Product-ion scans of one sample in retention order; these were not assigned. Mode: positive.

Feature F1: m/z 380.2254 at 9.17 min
57.0675  1
89.0589  4
99.0796  2
133.0864  4
151.0986  1
177.1109  5
195.1231  15
235.1664  1
257.2523  3
267.1740  2
307.1545  1
335.1640  1
337.1700  5
337.1873  6
339.1680  5
339.2010  31
345.2407  1
362.1842  3
363.3114  100
380.2242  11

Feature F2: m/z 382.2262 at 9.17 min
89.0593  2
133.0843  2
139.0745  4
151.1003  11
163.0941  19
179.0929  9
179.1047  3
185.0113  5
196.1167  14
196.1419  5
197.1045  21
198.1216  2
203.1245  3
208.1290  9
224.1387  2
249.1468  10
292.0948  4
319.2262  40
329.2899  9
341.1380  7
341.1699  10
341.1996  80
341.3630  10
347.2484  5
347.2758  7
365.2169  12
365.3141  6
382.2253  100

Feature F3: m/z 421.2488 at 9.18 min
335.1693  3
337.1832  6
338.1664  1
339.1987  100
376.2646  2
380.2246  20

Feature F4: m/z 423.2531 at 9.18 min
156.9794  2
158.9959  1
170.9956  4
173.0100  2
185.0111  2
187.0260  1
199.0228  1
213.0427  1
223.1022  2
269.1091  2
285.1333  1
339.1875  2
340.2032  1
341.1995  100
382.1177  1
382.2269  34
423.2484  22

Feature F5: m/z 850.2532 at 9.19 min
223.0648  1
267.0032  1
281.0520  3
297.0845  2
341.0179  2
355.0707  17
371.1016  23
389.1140  2
415.0382  1
429.0904  5
445.1199  18
463.1271  2
503.1056  3
519.1398  3
577.1279  2
593.1581  1
799.1900  1
815.2141  15
847.5977  1
850.2521  100

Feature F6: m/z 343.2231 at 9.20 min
101.0249  1
105.0328  2
105.0669  1
157.0496  5
159.0658  1
163.0768  8
203.1027  1
207.0841  1
229.0970  1
231.1306  1
240.2261  1
240.2392  1
251.1347  1
283.2041  1
297.1668  2
301.1369  1
302.1465  7
325.1547  1
325.2154  1
325.2723  3
326.9877  1
343.2225  100

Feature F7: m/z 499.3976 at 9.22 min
327.1374  1
376.2646  1
417.0506  5
431.2131  1
464.3616  1
481.1714  1
482.3755  1
497.8872  1
499.3968  100

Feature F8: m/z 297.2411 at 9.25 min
207.0345  2
248.9901  5
265.0201  15
279.2339  2
281.0514  100
297.2408  22

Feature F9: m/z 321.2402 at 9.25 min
151.1444  1
184.8852  1
184.8966  1
201.0882  1
209.0877  2
219.1270  3
245.2097  2
261.1859  2
275.2448  1
289.1471  1
303.1439  1
303.2294  1
321.2414  100

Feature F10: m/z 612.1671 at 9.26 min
221.0844  3
223.0629  13
223.0867  4
248.9888  2
257.2484  9
265.0240  3
267.0011  3
267.9981  3
281.0504  57
283.0410  4
297.0829  65
299.0625  10
301.2747  2
345.3088  5
353.9872  6
355.0709  100
356.0707  15
357.0716  13
371.1012  26
373.0777  6
403.3424  6
475.0114  2
528.3850  2
594.2139  3
595.1370  27
595.3396  3
595.4166  2
595.4763  19

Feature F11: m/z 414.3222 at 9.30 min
71.0867  2
89.0591  2
103.9564  1
121.0647  3
123.0401  1
127.1476  1
133.0855  4
144.9874  2
165.0916  9
175.0065  3
177.1109  2
183.0984  2
209.1175  6
217.0654  2
231.0876  1
259.1127  1
271.1121  1
271.1545  100
291.2274  2
291.2422  1
301.1405  1
302.1501  2
329.1815  2
373.1666  2
379.2332  2
396.3571  2
397.2945  100
414.3258  64

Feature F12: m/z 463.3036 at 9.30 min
149.0432  1
207.0321  2
223.0647  2
247.0021  2
266.9991  1
271.2669  1
281.0539  6
297.0813  4
315.0895  1
317.0713  1
317.0903  2
321.0750  6
341.0239  2
342.0196  3
355.0757  5
361.0831  5
362.0984  3
371.0992  2
371.1190  1
373.1042  1
407.0851  1
417.1390  1
422.1430  3
430.0897  2
431.3508  1
445.0929  1
446.1195  4
463.3030  100

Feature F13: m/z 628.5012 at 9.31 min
133.0861  2
177.1127  1
207.0354  1
223.0635  4
241.0760  1
265.1659  1
285.2771  2
297.0842  1
341.0173  1
355.0700  7
371.1019  19
372.0981  1
373.1004  1
389.1111  1
415.2563  1
429.0861  1
431.0797  1
445.1203  5
447.1287  2
567.4580  1
577.1277  1
587.0831  1
593.1641  2
593.4092  3
611.1700  2
611.4238  1
611.4730  17
628.5000  100

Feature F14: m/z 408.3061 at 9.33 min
89.0586  4
133.0861  6
175.1120  9
177.1112  4
195.1248  5
205.0858  13
207.0302  5
220.1719  4
221.1762  25
222.1849  6
223.0649  10
224.0642  6
248.1655  4
250.1790  35
261.1492  19
266.1703  8
279.1602  6
315.2957  3
317.2126  3
326.1454  2
326.1686  3
335.2237  8
362.3037  6
390.1301  2
391.2865  11
391.3404  100
406.2893  10
408.3032  47

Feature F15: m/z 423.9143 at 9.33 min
57.0712  1
71.0857  2
89.0618  4
133.0860  10
155.0349  2
156.9773  2
177.1153  3
195.1267  2
196.0715  1
222.1292  1
223.0712  2
237.1511  6
239.1512  9
257.2332  2
266.1527  4
277.1523  3
285.1260  2
301.2772  3
341.2003  9
342.2018  21
382.2242  7
383.1418  5
383.2037  3
383.2258  5
406.3631  1
407.3370  100
422.2687  1

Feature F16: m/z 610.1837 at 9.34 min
73.0467  1
205.1046  1
221.0888  2
227.2428  1
266.9952  2
281.0537  5
285.2791  2
311.2973  1
343.3237  2
355.0708  35
371.1019  3
400.9809  1
415.0337  1
489.0534  3
557.2866  1
568.0645  1
569.0246  1
577.1258  2
593.2709  1
593.4920  4
593.5104  4
610.1863  100

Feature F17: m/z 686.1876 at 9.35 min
223.0660  3
267.0004  1
281.0525  5
297.0812  4
341.0174  1
355.0710  29
357.0643  1
371.1038  34
372.1019  2
373.0796  2
429.0886  9
430.0887  3
431.0916  2
445.1259  1
446.1239  1
447.1042  1
520.1344  1
535.4250  2
551.3209  1
563.0818  2
607.3831  1
640.6417  1
668.1732  1
669.1512  1
669.3859  2
686.1890  100

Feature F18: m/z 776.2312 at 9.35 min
167.0538  1
223.0644  2
250.9675  1
266.9993  1
281.0508  6
297.0831  5
315.0953  1
341.0170  3
355.0694  13
371.1007  37
389.1146  3
429.0890  14
445.1209  24
503.1065  15
519.1408  5
593.1607  1
669.1627  1
725.1630  2
730.1711  1
741.1950  20
773.8530  1
776.2329  100

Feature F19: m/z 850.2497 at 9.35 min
221.0834  1
223.0634  1
267.0002  1
281.0510  3
297.0831  2
341.0189  2
355.0714  17
371.1023  23
389.1155  2
429.0880  7
445.1218  15
463.1326  1
503.1084  5
519.1356  2
577.1266  3
593.1620  1
667.1771  1
799.1706  1
815.2165  14
850.2536  100

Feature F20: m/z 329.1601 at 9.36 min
98.9840  5
111.0115  6
128.0634  2
129.0182  13
139.0010  13
157.0181  5
171.0831  5
172.8621  2
174.9928  2
176.9884  5
185.0818  10
187.1113  100
199.1134  5
202.8668  3
209.0944  13
213.0710  6
213.1272  5
217.0340  3
227.1414  5
227.1798  8
246.8656  19
246.8790  2
252.9975  8
259.1582  2
269.1923  15
273.0866  4
312.2125  6
329.1578  27

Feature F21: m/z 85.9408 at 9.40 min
61.9277  100
71.9902  4
80.9969  11

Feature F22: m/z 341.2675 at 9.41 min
109.1012  1
117.0228  1
123.1181  1
177.1658  1
284.0592  2
285.1256  1
300.1078  1
300.2950  1
341.2683  100

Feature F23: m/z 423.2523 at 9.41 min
133.0880  2
156.9809  2
158.9967  2
170.9942  3
173.0114  3
179.1051  2
185.0181  1
187.0271  1
199.0316  2
209.0884  1
237.1105  2
241.0760  1
255.0910  2
299.1521  1
341.1997  100
354.1791  1
382.0903  3
382.2267  26
405.2603  2
405.3436  1
423.2495  17

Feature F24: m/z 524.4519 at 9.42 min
89.0601  2
113.1308  1
131.1066  4
133.0867  1
147.1028  1
175.1314  1
177.1163  1
193.1462  1
213.2220  1
223.0615  1
257.2480  20
268.2680  1
315.2877  23
330.3094  1
373.3373  2
442.1293  4
442.1620  1
501.3917  1
505.8706  2
507.2784  1
507.4246  68
522.8572  1
524.4517  100

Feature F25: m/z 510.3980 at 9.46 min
89.0599  1
133.0873  1
177.1109  2
213.2236  1
239.1533  3
257.2501  2
271.2653  1
283.1767  8
301.2750  7
310.3156  1
311.1668  3
319.2907  2
377.3354  3
423.7209  1
427.1559  3
447.1122  1
465.3807  15
469.1232  2
469.1714  3
469.2821  4
469.3261  4
493.4107  18
510.3984  100

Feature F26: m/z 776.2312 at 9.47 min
223.0641  3
266.9977  2
281.0509  8
297.0826  6
341.0204  3
355.0700  14
371.1014  38
389.1121  3
415.0399  1
429.0896  12
445.1203  24
503.1074  14
519.1401  6
593.1596  1
725.1665  1
741.1972  17
759.5418  1
776.2344  100

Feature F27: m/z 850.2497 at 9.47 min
223.0647  1
266.9979  1
281.0515  3
297.0814  2
341.0188  2
355.0704  18
371.1017  24
389.1125  1
429.0896  5
445.1213  15
463.1318  1
503.1073  4
519.1407  4
577.1240  3
593.1590  1
799.1943  1
815.2168  16
850.2536  100

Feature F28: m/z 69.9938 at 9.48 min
57.9346  100
69.9941  4

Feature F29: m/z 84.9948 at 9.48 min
59.9298  100
67.0522  1
70.9909  25
76.9299  1
79.9967  1
84.9944  22

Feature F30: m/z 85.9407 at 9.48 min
60.9326  1
61.9273  100
71.9911  12
80.9947  5

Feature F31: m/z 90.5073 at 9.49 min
57.9348  90
69.9937  93
79.0000  5
81.9362  2
83.9378  24
83.9971  100
84.9452  14
85.9402  1

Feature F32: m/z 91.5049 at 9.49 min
55.0412  1
57.9345  2
59.9301  81
70.9915  100
79.9968  5
84.9943  96
85.9327  19
86.9415  9
87.9378  1

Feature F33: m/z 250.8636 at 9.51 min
57.9340  2
59.0492  7
105.0317  6
109.1000  4
112.9845  3
116.8753  13
121.1033  5
131.8640  24
132.8725  17
140.9129  11
147.8572  19
148.8667  13
165.9806  2
168.9071  59
173.0081  7
176.8574  8
176.8772  4
186.9165  9
191.8448  6
192.8550  15
192.9960  4
193.0164  6
196.9132  14
205.1049  4
209.1327  8
209.9350  100
233.1537  4
250.8619  19

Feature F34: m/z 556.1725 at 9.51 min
133.0853  10
177.1120  12
207.0318  16
223.0626  43
225.0579  9
257.2477  5
266.9989  5
281.0529  26
297.0827  26
299.0799  11
301.2748  14
317.0981  9
355.0739  28
357.0716  16
371.1020  85
371.2274  22
372.1009  9
373.1003  44
375.0990  9
407.3428  5
451.3723  6
515.1205  10
515.2056  5
515.2333  10
538.1829  5
539.1521  9
539.4150  100
556.1718  56

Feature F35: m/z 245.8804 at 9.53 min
76.9333  4
98.9607  5
100.9544  7
114.9853  8
115.9675  7
117.9597  14
128.9632  6
156.9943  7
159.9769  3
160.9937  4
162.8915  4
169.8643  6
176.8569  57
187.0259  5
199.8742  5
201.8876  5
204.8533  32
204.8660  28
204.9788  9
204.9949  8
205.0255  4
217.2326  3
217.8848  100
218.9555  4
223.0718  3
225.8665  5
232.8565  11
245.8810  66

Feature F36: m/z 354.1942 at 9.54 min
103.0757  31
141.0004  8
155.0189  6
175.1331  7
185.0080  6
201.0193  7
215.0349  6
222.8560  9
227.0605  11
243.0742  7
253.8788  8
266.1349  12
266.9115  11
267.1611  19
271.8832  8
271.9341  6
291.1986  6
295.1950  7
308.1481  6
312.9162  28
313.0962  12
313.1491  100
313.2173  10
319.2621  11
319.3015  6
337.2202  16
346.0480  13
354.1958  26

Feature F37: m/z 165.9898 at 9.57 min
57.9345  2
83.9294  2
83.9389  3
84.9443  4
97.9529  7
98.9608  32
102.9529  2
106.9045  6
115.9683  1
124.0865  14
124.9650  100
125.0893  5
125.9610  3
126.9667  7
147.9302  2
165.9884  4

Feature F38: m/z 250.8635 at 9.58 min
56.9640  22
59.0492  19
84.9610  16
97.9898  20
105.0318  22
117.0905  25
131.8685  22
132.8749  42
140.9122  40
147.8619  18
148.1045  16
148.8669  18
158.8929  64
163.1524  18
168.9092  41
169.0941  21
175.8703  19
188.9038  30
189.0736  24
191.8528  20
192.8595  68
196.9164  18
209.9345  100
210.0922  29
232.8927  44
233.1240  18
243.0255  16
250.8597  25

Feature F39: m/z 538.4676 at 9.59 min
147.0658  7
221.0857  8
223.0664  6
271.2661  11
281.0522  65
282.0512  29
283.0490  76
326.9607  5
328.9661  7
329.3081  10
342.0190  4
343.0120  8
355.0714  14
356.0731  25
371.1012  13
372.1054  26
415.0367  6
416.0316  5
417.0343  41
425.1492  5
456.1030  10
456.1212  5
497.1510  4
504.1064  5
505.1076  100
521.1379  91
521.4432  48
538.4689  61

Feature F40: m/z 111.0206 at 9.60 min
55.0535  2
57.9340  14
61.0074  2
69.0701  3
69.9938  97
78.9997  3
83.9368  2
83.9973  100
84.9453  3
96.9951  1
97.9531  14
98.0015  11
98.9613  46

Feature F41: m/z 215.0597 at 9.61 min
55.0566  2
56.9647  2
71.9514  2
78.0399  2
84.9592  29
96.9265  3
98.9751  2
110.9765  2
127.0059  100
127.1119  1
127.9802  1
129.9831  3
132.9026  2
139.8897  3
140.8963  3
140.9168  98
140.9996  5
142.0036  10
150.9365  1
158.0247  1
158.9284  3
159.0293  3
168.8907  9
170.9270  31
173.0118  3
173.9765  4
201.8747  3
215.0629  11

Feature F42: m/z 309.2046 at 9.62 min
168.8741  1
184.8865  3
185.8830  2
193.1949  1
207.0163  1
207.0334  2
208.0325  1
221.1544  1
225.9124  2
226.8613  3
226.9131  2
227.0468  2
235.2396  1
254.8668  5
262.8852  1
267.8604  1
267.9915  1
268.1385  1
272.0228  2
272.8784  6
273.0238  2
281.0446  3
288.0519  3
289.0522  18
291.1984  3
292.2495  1
295.1932  1
309.2036  100

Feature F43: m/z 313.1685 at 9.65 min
111.1169  11
126.1346  8
139.8880  4
156.8887  38
170.9945  7
173.0062  9
185.0080  5
199.8901  20
200.8523  5
211.1497  5
214.9166  10
230.8627  22
230.8934  100
243.0845  17
265.1459  6
267.1533  6
271.8803  62
272.0417  18
272.0574  9
272.2615  18
281.0486  12
295.1907  52
295.2058  15
295.2311  18
313.1695  76

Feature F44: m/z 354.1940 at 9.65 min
87.0444  2
98.9593  4
103.0760  20
112.9875  4
156.9735  5
158.9935  8
170.9921  25
197.9005  9
213.0469  6
228.0605  3
253.8773  10
267.0959  10
283.8700  11
295.2014  31
313.0432  7
313.1658  100
313.2210  19
337.2297  19
354.1928  20

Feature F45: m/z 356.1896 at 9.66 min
73.0456  6
74.0513  4
74.0972  4
103.9524  8
117.0720  8
161.0958  28
168.8652  6
172.9878  4
176.1186  10
177.0923  14
240.8383  5
249.1865  100
254.8703  28
255.8693  43
256.8300  7
265.1817  9
266.9962  25
268.0018  34
272.8765  5
272.8870  8
273.8802  51
296.8911  8
296.9046  4
310.1722  8
314.9026  18
314.9195  11
315.1677  29
321.1931  11

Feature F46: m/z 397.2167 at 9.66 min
114.9857  1
118.9773  1
157.0297  2
158.9749  4
160.9898  2
172.9902  4
173.0099  1
175.0058  5
183.0445  2
187.0034  2
189.0201  5
201.0226  1
203.0365  1
211.0814  1
215.0364  2
245.0840  1
257.0840  2
259.0992  2
295.1919  2
310.1599  1
313.1521  1
314.1785  5
315.1643  100
351.1496  1
351.1956  1
356.1875  32
379.1710  1

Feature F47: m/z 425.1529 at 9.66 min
71.0873  1
89.0574  3
101.0646  2
133.0858  7
160.9918  2
172.9878  1
177.1180  2
239.1522  3
240.1551  3
257.2473  1
258.2552  2
296.1950  1
297.2040  2
301.2736  1
338.1708  3
343.1985  12
365.1961  2
384.0977  6
384.1581  3
384.1899  2
384.2242  10
408.3431  100
425.1508  27

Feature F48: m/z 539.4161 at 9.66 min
133.0848  10
213.2195  4
222.0775  8
223.0603  6
225.0649  13
257.2495  5
266.9997  6
268.9998  13
271.2612  6
282.0514  13
283.0500  10
284.0473  9
284.0605  7
300.0625  6
355.0709  28
356.0764  16
357.0666  26
371.0989  4
372.0998  10
373.0895  8
373.1053  27
416.0481  7
457.1071  6
505.1194  5
506.1069  28
522.1447  23
522.4521  13
539.4198  100

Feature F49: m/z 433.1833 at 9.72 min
208.9544  2
210.9506  3
262.8492  1
310.1678  3
320.9195  3
322.9199  5
333.1814  1
341.2001  1
350.0417  1
350.7881  1
350.8092  3
351.1302  100
351.1612  2
351.2009  4
369.1353  7
373.7931  1
373.8378  1
387.2257  1
390.9431  1
391.7757  2
391.9854  2
392.0952  2
392.1590  51
392.2179  3
410.1766  1
416.2585  6

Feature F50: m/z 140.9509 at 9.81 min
51.9397  5
55.9451  6
66.9504  2
67.9345  80
68.9421  2
72.9363  2
83.9292  3
84.9372  3
85.9451  1
94.9457  1
96.9709  7
98.9606  3
99.9342  10
100.9317  1
108.9607  100
110.9397  9
110.9524  17
111.9483  1
113.9399  8
113.9635  1
114.9500  1
126.9688  1
140.9506  95

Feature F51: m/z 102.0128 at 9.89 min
55.9570  1
58.0648  1
60.9862  100
61.0077  12
61.0275  4
61.0399  2
62.9293  3
71.9516  1
74.0603  3
88.9912  2
102.0128  16

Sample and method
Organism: Escherichia coli
MS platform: TripleTOF 6600
Strain: W3110
Time: 24 h (stationary phase)
Project: Multi-omics of E coli W3110 microbeMASST submission
Keywords: Lipidome, Metabolome, Growth phase, E. coli W3110
Accession: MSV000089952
